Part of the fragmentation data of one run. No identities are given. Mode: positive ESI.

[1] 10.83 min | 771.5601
Product m/z	771.5576	769.6141	768.6069	769.5581	767.6052	255.2292	337.0963	227.2040	429.3250	485.2848	395.3635	411.3553	228.2087	267.1535	97.0222	489.2744	207.0983	189.1606	239.2392	226.9475	161.1176	253.1977
height	999	394	81	77	76	67	51	43	41	38	35	35	33	32	26	26	26	25	25	24	24	24

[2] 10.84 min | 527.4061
Product m/z	243.1323	527.4086	244.1369	525.4103	145.0987	119.0807	172.9763	451.3761	107.0804	525.3581	525.4662	97.0597	179.1039	152.0665	162.0647	286.0143	348.1743	158.9557	149.1315	150.0368	121.0948	307.2660
height	999	493	138	112	67	52	33	31	28	26	26	25	25	23	22	21	21	21	20	20	19	19

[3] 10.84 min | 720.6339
Product m/z	283.2598	284.2657	307.2620	227.1964	255.2312	718.6030	717.4933	308.2638	720.6237	285.2641	443.3314	135.1144	337.1011	351.2772	718.5262	228.1977	419.2587	109.1000	307.3329	421.3424	158.9566	247.2435
height	999	228	147	93	76	50	43	42	42	37	29	28	28	27	27	26	25	24	24	20	20	20

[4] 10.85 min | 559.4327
Product m/z	275.1591	276.1638	559.4337	281.2972	261.1452	303.1911	273.1406	255.2286	557.4161	153.0903	411.3606	262.1475	113.0557	301.1772	301.2414	95.0782	188.1509	123.8592	158.9607	513.4135	277.1773	107.0827
height	999	239	203	63	62	50	45	36	33	25	23	22	22	22	21	21	20	19	19	18	17	17

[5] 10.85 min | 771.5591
Product m/z	771.5593	769.6169	767.6013	768.6019	228.2041	645.4399	226.9458	643.4436	769.7251	430.3036	498.3482	81.0673	365.1271	151.0888	75.0406	395.3622	207.1266	485.2901	227.1960	311.2243	745.8341	133.0819
height	999	255	127	83	45	34	30	26	25	24	22	22	22	21	21	21	20	19	19	18	18	17

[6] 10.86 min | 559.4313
Product m/z	275.1595	559.4310	276.1624	303.1886	277.1641	261.1431	411.3606	281.2942	497.4018	301.1727	557.4186	177.1033	274.1429	191.1045	81.0663	125.0931	142.0879	283.2757	541.4087	105.0658	282.2765	337.0992
height	999	175	111	96	58	44	41	33	30	28	27	22	20	19	19	18	18	17	17	16	16	15

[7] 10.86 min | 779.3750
Product m/z	207.1011	251.1282	163.0742	147.0437	133.0815	177.1103	119.0493	777.5750	425.2565	249.1498	120.0510	470.2774	164.0718	191.0707	557.3386	205.1370	115.0757	244.1681	275.1693	383.2044	776.5915	145.0643
height	999	798	594	547	476	418	329	323	310	247	218	217	194	181	157	156	154	151	147	145	144	138

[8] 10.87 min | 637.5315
Product m/z	637.5361	325.1981	337.1079	635.4928	184.8860	634.4789	283.2566	345.2408	634.5239	383.2740	335.2491	284.2662	299.1987	131.0798	502.4244	511.3333	357.2007	175.1398	327.2024	211.0797	161.0871	137.1344
height	999	112	60	46	42	41	39	32	32	29	25	24	24	23	23	22	22	21	21	21	21	21

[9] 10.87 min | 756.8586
Product m/z	207.1014	133.0830	119.0480	251.1277	163.0740	147.0425	177.1106	469.2882	754.5823	381.2261	189.0884	159.0983	134.0854	753.5914	295.1472	89.0542	208.1013	337.1099	252.1313	425.2508	513.3071	337.2002
height	999	897	876	598	584	534	393	318	278	275	242	235	228	208	198	194	172	165	138	127	127	125

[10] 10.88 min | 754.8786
Product m/z	207.1003	163.0751	133.0813	752.6095	251.1274	147.0444	751.6086	177.1109	425.2547	337.1012	89.0548	189.0937	119.0515	191.0716	469.2805	471.2663	411.3576	164.0761	159.0974	513.3106	145.0631	165.0514
height	999	788	782	769	739	413	408	341	281	270	260	238	220	214	172	166	145	143	132	131	126	124

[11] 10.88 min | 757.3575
Product m/z	207.1024	133.0805	163.0754	119.0471	251.1298	177.1100	337.1010	147.0430	189.0900	755.5488	295.1549	753.5660	425.2541	445.2257	469.2761	252.1300	513.3102	293.1799	221.1316	755.6092	239.1503	323.2476
height	999	901	662	605	535	487	387	369	353	296	253	205	199	154	148	148	144	141	139	134	123	118

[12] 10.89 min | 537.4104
Product m/z	537.4097	282.2758	133.1016	283.2793	229.1960	158.9597	175.1156	257.1566	137.0858	148.1362	367.3593	147.1134	325.1951	505.4080	174.1076	87.9719	239.1705	177.1425	175.1439	305.2417	535.3347	535.4091
height	999	116	48	31	26	25	24	24	24	24	24	23	23	23	22	22	21	20	20	20	18	18

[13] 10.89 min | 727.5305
Product m/z	727.5339	725.5859	724.5759	227.1991	337.0953	723.5747	262.2541	411.3557	255.2274	469.2882	239.0998	471.3012	355.0699	369.2290	220.1324	345.2305	367.1123	115.0728	126.0622	137.0927	117.0899	277.1354
height	999	799	129	55	54	39	38	38	37	36	35	31	31	31	29	27	27	27	27	26	26	25

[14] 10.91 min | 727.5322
Product m/z	727.5313	725.5859	724.5640	725.5176	470.2940	723.5772	725.2976	250.2490	178.1666	279.1611	445.2592	723.5179	287.1278	670.4383	126.0224	332.1563	292.1514	352.2544	411.2650	95.0822	171.0990	265.1428
height	999	597	65	61	53	51	26	24	23	23	22	22	22	22	21	21	21	21	21	21	20	20

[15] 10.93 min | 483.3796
Product m/z	227.1358	483.3764	228.1358	132.9830	121.1008	337.1093	107.0820	338.1025	355.2880	97.0569	448.2798	177.0852	137.1410	147.1142
height	999	681	132	96	84	82	75	73	73	65	64	63	62	61

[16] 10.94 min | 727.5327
Product m/z	727.5337	725.5859	724.5784	723.5963	283.2602	255.2301	445.2602	725.6919	402.2368	119.0848	217.0783	486.2999	243.1699	133.0847	417.2228	443.2436	725.4750	278.1829	425.3736	582.3692	273.1766	207.2072
height	999	567	141	64	40	31	30	30	26	25	24	23	23	23	22	22	21	21	21	20	20	19

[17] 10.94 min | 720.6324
Product m/z	283.2597	307.2620	284.2637	255.2281	720.6329	227.1982	308.2625	133.0833	718.5955	228.2036	718.5363	717.4914	337.1019	717.5346	241.2139	365.1309	716.7846	718.4796	279.2301	283.1735	309.2734	405.2513
height	999	240	208	142	78	71	67	60	55	53	37	34	33	31	31	30	29	28	28	27	26	26

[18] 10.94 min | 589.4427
Product m/z	305.1708	589.4421	306.1719	587.4296	307.1752	333.2006	283.2629	303.1914	279.1556	217.1106	385.3017	587.5402	331.2214	199.1724	319.1857	431.3405	196.1463	147.1146	129.0835	97.0688	149.0922	586.4874
height	999	358	231	141	61	59	45	43	41	41	34	34	33	30	30	29	27	24	23	23	23	22

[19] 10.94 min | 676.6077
Product m/z	365.1336	283.2606	337.1024	284.2651	366.1374	307.2609	227.1971	338.1078	255.2278	267.1181	243.0923	363.2498	673.4776	245.2271	674.4860	285.2687	133.0844	283.3278	173.1301	389.2322	361.2005	674.5595
height	999	771	494	170	147	67	56	50	36	31	31	30	26	26	25	24	23	22	21	19	18	18

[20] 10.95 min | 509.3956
Product m/z	227.1369	305.2420	365.1333	229.1388	97.0735	507.3927	146.1066	81.0672	91.0476	149.0974	228.1406	389.2495	256.2563	203.1124	241.1113	193.0954	195.1105	291.9416	233.0823	465.2171	438.2390	502.4487
height	999	129	114	101	90	90	89	79	76	68	68	68	67	64	64	63	63	60	53	50	49	47

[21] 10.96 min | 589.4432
Product m/z	305.1703	589.4459	306.1706	283.2581	587.4681	587.4240	365.1334	319.1876	587.5396	217.1205	587.5721	337.1075	141.0857	307.1732	303.1638	177.1701	309.2890	111.0327	302.1852	232.1773	93.0665	118.1222
height	999	365	182	97	60	49	43	41	39	35	33	30	29	28	27	27	27	24	24	24	23	23

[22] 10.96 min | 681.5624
Product m/z	365.1344	681.5635	337.1031	366.1393	679.5463	338.1078	401.2298	227.1975	367.1441	283.2623	284.2690	403.2459	179.1054	233.1103	267.1220	285.2689	183.0985	133.1030	109.0936	255.2252	385.2282	303.1693
height	999	525	456	313	256	130	59	39	36	32	30	27	24	22	21	21	21	20	18	15	15	15

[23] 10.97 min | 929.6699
Product m/z	929.6718	175.1302	157.1187	926.6935	117.0855	331.2259	291.2197	233.1707	273.1855	795.5545	927.6887	737.4989	927.6196	927.1797	213.1624	447.3259	302.2038	349.2573	299.7243	505.3311	261.7095	563.3813
height	999	498	275	259	233	212	210	196	195	186	176	157	157	151	140	136	134	124	124	123	119	113

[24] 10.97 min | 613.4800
Product m/z	329.2080	611.4678	305.1680	327.1914	195.1342	613.4747	89.0548	311.2833	443.3456	309.2715	82.0695	317.1670	411.3610	330.2150	135.1128	255.1315	173.1418	175.1069	124.0826	609.7380	183.1027	610.4249
height	999	343	280	190	180	163	133	125	116	113	107	96	94	85	82	82	80	79	78	78	76	76

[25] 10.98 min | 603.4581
Product m/z	319.1859	320.1907	603.4606	317.1708	601.4604	601.5164	281.2487	283.2523	307.1870	366.1505	261.1062	365.1301	307.2250	149.1304	291.1541	261.2585	317.2104	123.1150	175.1143	89.0513	444.3547	197.1465
height	999	187	173	93	60	40	39	35	32	30	27	27	25	25	23	23	21	21	21	20	20	20

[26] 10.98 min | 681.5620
Product m/z	365.1328	337.1013	681.5615	366.1360	679.5538	338.1078	283.2596	255.2290	227.1957	267.1154	367.1418	678.5629	285.2697	427.2166	339.1093	399.2093	401.2238	284.2816	243.0958	679.4921	151.1118	201.1740
height	999	463	410	243	186	84	68	50	40	28	25	24	22	21	19	18	17	17	16	15	14	14

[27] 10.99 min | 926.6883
Product m/z	175.1307	233.1721	926.6865	117.0867	157.1182	186.1208	291.2133	244.1703	273.1806	737.4988	115.0694	447.2874	505.3296	367.2614	159.1363	924.6439	389.2519	563.3828	918.1791	101.0931	328.7437	503.3172
height	999	919	870	789	742	644	478	317	313	312	305	285	284	280	278	265	263	263	258	237	220	217

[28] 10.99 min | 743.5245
Product m/z	724.5696	562.5145	544.5072	233.1716	175.1302	741.5547	309.2772	291.2162	679.4704	725.5739	743.5276	621.4221	380.2394	563.5163	737.5072	262.2504	273.1807	115.0708	545.5194	505.3371	740.5966	302.2097
height	999	717	715	699	690	603	602	442	417	417	407	388	379	375	364	340	337	322	308	292	268	253

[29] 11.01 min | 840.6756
Product m/z	227.1973	840.6728	228.2012	283.2584	157.1194	271.2198	448.2994	315.2522	87.0403	795.5880	265.1580	621.4085	838.5890	119.0807	660.6041	133.0835	838.5217	796.5679	661.5950	639.3973	797.5593	173.1268
height	999	367	139	124	64	62	53	50	49	46	42	41	41	41	40	39	39	39	37	37	36	36

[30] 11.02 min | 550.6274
Product m/z	550.6229	235.1293	223.1275	298.3541	199.1665	263.1671	480.2180	99.0425	547.4395	347.3329	127.0818	365.1313	184.8893	247.2049	121.0933	315.1802	325.1960	519.5475	127.1369	350.3104	548.4345	279.2586
height	999	251	82	76	72	61	58	52	51	51	50	49	47	46	43	43	42	41	38	38	38	37

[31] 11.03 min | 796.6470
Product m/z	227.1979	796.6462	233.1702	621.4182	283.2607	228.2030	175.1278	505.3348	117.0874	115.0718	563.3809	271.2208	737.5085	133.0846	313.2014	425.3076	679.4545	273.1949	99.0760	247.1975	506.3395	483.3761
height	999	334	221	177	173	139	117	109	107	107	101	97	96	90	79	76	70	70	67	67	67	65

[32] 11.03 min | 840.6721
Product m/z	227.1969	840.6762	271.2238	228.2015	177.1105	838.5840	365.1290	563.3788	664.6302	838.0288	283.2587	133.0963	703.4741	369.2589	505.3269	384.3834	679.4814	125.1268	553.3558	737.4908	339.3139	297.2915
height	999	315	107	84	63	52	49	48	47	39	38	37	36	35	35	35	34	33	32	31	30	30

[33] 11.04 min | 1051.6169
Product m/z	1051.6128	453.0258	1049.5958	825.4252	509.0775	471.0486	125.0952	539.4816	95.0493	653.3486	596.2388	1014.1299	193.1239	957.5655	1007.0887	1049.7252	584.1713	157.0941	585.2912	310.9998	653.3849	985.6755
height	999	181	167	48	46	41	37	33	33	32	31	31	31	31	31	31	30	28	28	26	26	26

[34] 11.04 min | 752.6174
Product m/z	227.1978	752.6154	228.2021	311.2942	283.2656	359.2802	411.3546	312.2870	749.5162	315.2861	207.1356	133.0865	412.2523	284.2771	748.5582	265.2419	230.1320	271.2294	149.1266	749.5869	437.2912	650.3200
height	999	335	279	120	108	105	83	73	71	58	57	56	56	53	52	48	47	46	46	46	45	45

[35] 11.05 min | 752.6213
Product m/z	227.1967	752.6179	228.2023	469.2898	183.0966	271.2204	229.2020	279.2064	749.5395	163.1532	750.4960	411.3633	749.5923	410.3023	426.3029	159.1176	211.1451	283.1877	311.2854	213.1829	219.1238	467.2792
height	999	249	188	64	54	45	42	41	40	39	38	37	36	35	34	34	33	33	33	32	32	32

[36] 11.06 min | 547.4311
Product m/z	235.1282	547.4279	199.1676	337.0977	545.4198	233.1157	151.1043	236.1236	109.0241	338.0837	177.0872	124.0807	183.0628	509.1765	147.1120	155.0842	249.1394	308.2232	366.1394	243.0949	298.3449	503.4344
height	999	336	252	216	202	166	99	95	92	83	81	81	70	68	63	63	63	63	62	62	62	61

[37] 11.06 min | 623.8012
Product m/z	621.4188	117.0877	175.1299	447.2905	563.3766	389.2535	115.0708	233.1725	505.3319	186.1217	157.1199	291.2126	506.3328	273.1888	621.5114	234.1756	159.1358	380.2516	251.2046	448.2973	503.3174	255.1507
height	999	896	880	708	616	567	495	461	442	439	360	334	293	222	207	204	201	200	198	196	196	191

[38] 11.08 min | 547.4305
Product m/z	235.1276	547.4350	545.4141	337.1058	261.1496	400.3399	345.4170	145.0956	262.2424	418.3438	158.1054	253.1298	369.2136	87.9709	492.1517	365.1312	259.1292	309.2220	529.1716	223.1247	544.4601	528.4637
height	999	453	172	125	118	98	90	86	84	80	77	76	72	69	64	62	55	53	53	52	51	47

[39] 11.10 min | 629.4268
Product m/z	283.2612	389.2494	629.4298	447.2909	627.4586	621.4109	307.2621	409.2667	380.2421	233.1716	627.4862	175.1280	563.3859	505.3328	117.0873	186.1212	438.7883	438.2952	467.3026	157.1195	322.1961	564.3765
height	999	530	500	471	319	291	242	240	236	233	229	229	224	218	212	184	169	167	143	141	141	125

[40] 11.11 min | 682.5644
Product m/z	365.1340	682.5660	679.5451	366.1369	337.1002	680.5504	338.1083	527.4015	339.1049	345.2396	679.4605	367.1367	401.2266	243.1295	143.0501	629.0892	235.1655	399.2073	327.2239	341.0460	473.3612	284.2660
height	999	500	450	419	364	251	129	54	37	35	32	32	31	28	25	23	23	22	22	21	21	21

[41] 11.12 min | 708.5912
Product m/z	365.1324	227.1954	366.1359	228.2000	367.1416	312.3038	705.5557	282.2822	331.1847	311.2872	177.1081	706.4934	229.1983	394.2703	283.2629	88.0452	261.1472	341.1136	85.0953	124.0429	159.1120	215.1298
height	999	847	225	114	58	55	53	43	43	42	41	39	35	33	32	30	29	29	27	27	26	26

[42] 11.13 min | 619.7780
Product m/z	283.2587	395.3656	617.4701	284.2641	255.2281	505.3323	447.2941	117.0890	211.0877	558.4176	275.1615	233.1707	413.3699	175.1273	614.4539	227.1935	269.6997	89.0498	371.2466	89.0186	145.0937	563.3901
height	999	579	394	332	308	271	211	206	135	125	117	105	101	91	88	87	87	83	79	72	72	72

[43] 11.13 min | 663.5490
Product m/z	663.5474	227.1981	311.2902	661.4712	365.1352	661.4413	661.5223	183.1004	660.4702	171.1119	325.1953	310.2804	312.2914	313.3008	179.1323	141.0876	245.1367	353.2409	255.2246	399.3114	595.4706	93.0670
height	999	468	202	174	140	116	116	104	92	90	86	85	80	76	75	73	67	56	53	52	49	49

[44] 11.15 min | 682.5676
Product m/z	365.1347	682.5681	679.5456	366.1373	337.1022	680.5494	338.1054	527.4020	401.2245	339.1102	367.1342	259.1635	528.4052	569.4251	207.1297	664.6341	243.0928	151.1051	362.2818	645.4445	135.1128	153.1068
height	999	472	453	440	293	267	215	112	81	56	46	36	32	30	30	29	29	28	27	24	23	23

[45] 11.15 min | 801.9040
Product m/z	233.1725	157.1193	175.1297	291.2217	117.0867	795.5439	438.2877	799.5847	215.1424	505.3485	99.0772	621.4122	737.4982	186.1212	273.1850	679.4576	137.1038	337.1052	389.2554	563.3777	115.0739	159.1292
height	999	855	712	487	452	433	426	395	381	353	340	333	317	311	308	308	289	281	281	279	273	256

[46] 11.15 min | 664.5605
Product m/z	227.1998	664.5535	365.1320	311.2955	283.2620	662.5186	228.2047	409.2807	183.0930	125.0898	325.2014	661.4620	263.1678	271.2315	337.1055	320.1962	383.2206	662.4658	187.2286	261.1875	213.1682	593.4437
height	999	584	294	218	136	129	123	115	114	94	94	79	75	72	72	67	65	65	64	64	62	61

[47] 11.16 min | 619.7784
Product m/z	283.2617	284.2648	617.4736	175.1239	395.3622	255.2259	563.3649	227.1992	447.2999	387.2316	269.2532	157.1183	505.3297	506.3400	367.2722	389.2565	117.0875	211.0906	87.0402	118.0884	256.2308	541.4358
height	999	379	335	214	203	201	187	161	145	140	118	115	102	90	87	85	82	82	78	78	77	76

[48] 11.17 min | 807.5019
Product m/z	493.3861	337.1030	494.3873	495.3908	338.1075	381.2643	283.2604	803.8815	307.2570	339.1100	365.1350	382.2674	805.6355	804.6306	310.2793	309.2779	803.5764	803.2346	323.2550	749.5748	311.2996	337.0602
height	999	386	317	96	58	56	44	36	31	31	30	30	25	25	24	24	24	23	22	22	21	19

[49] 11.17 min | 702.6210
Product m/z	309.2779	311.2903	310.2788	365.1348	312.2943	444.3513	443.3491	247.2068	700.5193	89.0558	417.2366	351.2221	429.3353	303.1940	419.2252	418.2667	121.0985	229.1915	678.4271	293.0894	700.6311	394.2593
height	999	407	292	250	165	115	110	89	89	81	72	68	50	49	49	47	45	45	44	44	43	42

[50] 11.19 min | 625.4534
Product m/z	175.1295	623.5213	505.3327	389.2501	447.2930	563.3740	117.0867	621.4178	157.1194	233.1714	409.2642	331.2059	115.0725	371.2374	159.1340	503.3139	438.2824	467.3122	186.1200	380.2470	564.3773	273.1866
height	999	945	854	822	789	667	654	639	448	432	334	288	215	206	196	194	187	183	171	169	168	164

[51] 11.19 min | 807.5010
Product m/z	493.3840	337.1017	494.3884	338.1065	495.3885	382.2609	381.2558	283.2632	803.5413	307.2551
height	999	345	249	66	37	23	21	18	18	11

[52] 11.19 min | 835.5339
Product m/z	493.3843	365.1342	494.3889	366.1365	309.2751	381.2685	495.3822	367.1398	833.6099	831.6055	371.2402	233.1779	365.0873	549.4186	201.1457	89.0558	291.2343	586.4917	115.0754	117.0820	147.1141	161.1293
height	999	773	277	168	68	40	35	33	18	17	15	14	14	14	13	13	13	12	12	12	11	11

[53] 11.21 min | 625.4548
Product m/z	623.5199	175.1293	117.0873	447.2925	505.3317	389.2529	563.3749	621.4185	233.1713	157.1183	186.1211	409.2665	467.3094	291.2141	313.1965	215.1576	108.0798	506.3341	159.1350	438.2921	244.1664	503.3292
height	999	928	785	783	742	711	665	632	590	395	360	345	345	341	287	259	238	237	232	230	228	215

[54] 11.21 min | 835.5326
Product m/z	493.3865	365.1327	494.3877	366.1393	495.3854	309.2738	381.2556	603.4058	307.2544	243.0931	549.4263	833.6250	489.4009	608.9236	115.0727	832.6838	447.3016	315.2971	832.6067	317.2469	183.2088	197.1206
height	999	637	304	77	49	37	29	27	21	16	15	15	15	15	13	13	13	13	13	12	12	12

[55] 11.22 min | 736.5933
Product m/z	255.2284	227.1995	228.2011	283.2597	175.1324	736.5935	256.2322	233.1760	99.0381	115.0719	257.2296	307.1874	479.3079	389.2429	564.3741	209.1142	337.1030	453.2867	584.3975	297.2700	505.3472	123.0728
height	999	894	242	199	179	151	147	112	110	108	71	71	68	67	66	64	60	59	59	57	55	52

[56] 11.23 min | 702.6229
Product m/z	309.2758	311.2941	310.2831	365.1309	419.2359	699.5269	443.3428	493.3921	312.2975	391.2524	700.5613	163.0737	700.5203	643.4607	417.2224	227.2050	307.2643	319.1888	107.0818	117.0920	297.2748	201.1698
height	999	260	223	113	86	83	81	77	71	57	56	54	52	50	48	45	43	39	39	38	38	37

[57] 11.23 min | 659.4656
Product m/z	659.4631	309.2769	311.2931	657.4988	310.2788	345.2024	403.2458	233.0717	656.4877	225.0676	119.0837	591.4262	343.2226	657.4503	373.2260	375.2483	319.1881	377.2704	601.4322	283.2610	131.0672	190.0720
height	999	598	323	204	122	116	92	83	65	57	50	45	42	42	41	41	41	38	31	31	31	31

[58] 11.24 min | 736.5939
Product m/z	227.1976	255.2298	283.2599	166.1229	117.0875	256.2367	733.5534	269.2414	327.2233	597.4818	483.3545	429.3036	157.1196	337.1027	309.2812	679.4661	380.2502	233.1660	199.1642	389.2487	445.2817	273.1874
height	999	851	339	191	153	151	141	134	133	120	118	115	114	113	113	110	104	103	102	101	94	93

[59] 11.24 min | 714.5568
Product m/z	714.5575	307.2579	323.2556	711.5034	309.2709	711.5790	712.5124	317.2076	283.2573	711.4683	432.2488	151.1056	427.2434	227.1949	421.3632	712.6373	173.1299	430.2605	443.3431	710.6181	345.1964	110.1051
height	999	241	199	150	124	117	103	86	85	78	69	65	62	62	61	58	58	58	56	56	56	53

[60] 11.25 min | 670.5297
Product m/z	670.5256	387.2460	323.2588	383.2157	401.2241	365.1374	667.4903	385.2248	388.2565	667.5338	163.1125	599.4517	668.4944	389.2212	387.2064	343.2166	311.2933	137.1256	366.1327	145.1000	384.2191	307.2593
height	999	460	380	313	294	289	277	264	228	224	191	175	170	164	149	141	119	112	107	106	101	99

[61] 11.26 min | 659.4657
Product m/z	659.4605	309.2753	657.4901	310.2775	311.2881	312.2938	225.0732	345.1993	656.5067	347.1810	373.2295	375.2058	149.0559	347.2110	233.0734	446.4574	161.0446	319.2377	81.0737	169.0894	205.0336	295.2603
height	999	647	183	162	131	99	82	81	74	60	58	49	47	47	46	40	39	38	38	38	38	37

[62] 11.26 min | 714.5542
Product m/z	714.5560	323.2582	711.5151	711.5695	367.3535	307.2601	712.5161	263.2387	431.2607	710.6038	233.2232	645.4615	693.6688	535.1225	117.0850	185.1444	245.1483	648.5379	95.0468	126.0582	333.2974	179.1087
height	999	280	169	137	123	113	110	81	65	64	62	55	55	55	53	53	52	52	51	51	50	49

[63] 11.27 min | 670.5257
Product m/z	670.5262	323.2561	383.2140	385.2336	667.5063	668.4910	387.2464	325.1956	307.2604	668.5516	667.5456	365.1339	388.2522	386.2333	599.4552	311.2920	389.2528	327.2256	326.2019	366.1532	260.1424	365.1616
height	999	281	251	243	232	223	197	191	146	131	127	116	100	95	95	94	94	86	86	79	77	76

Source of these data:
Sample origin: Homo sapiens
Mass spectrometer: maXis
Study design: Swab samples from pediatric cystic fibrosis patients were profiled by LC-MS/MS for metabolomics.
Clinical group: pediatric cystic fibrosis
Method: maXis LC-MS/MS
Dataset: Pediatric CF samples
MassIVE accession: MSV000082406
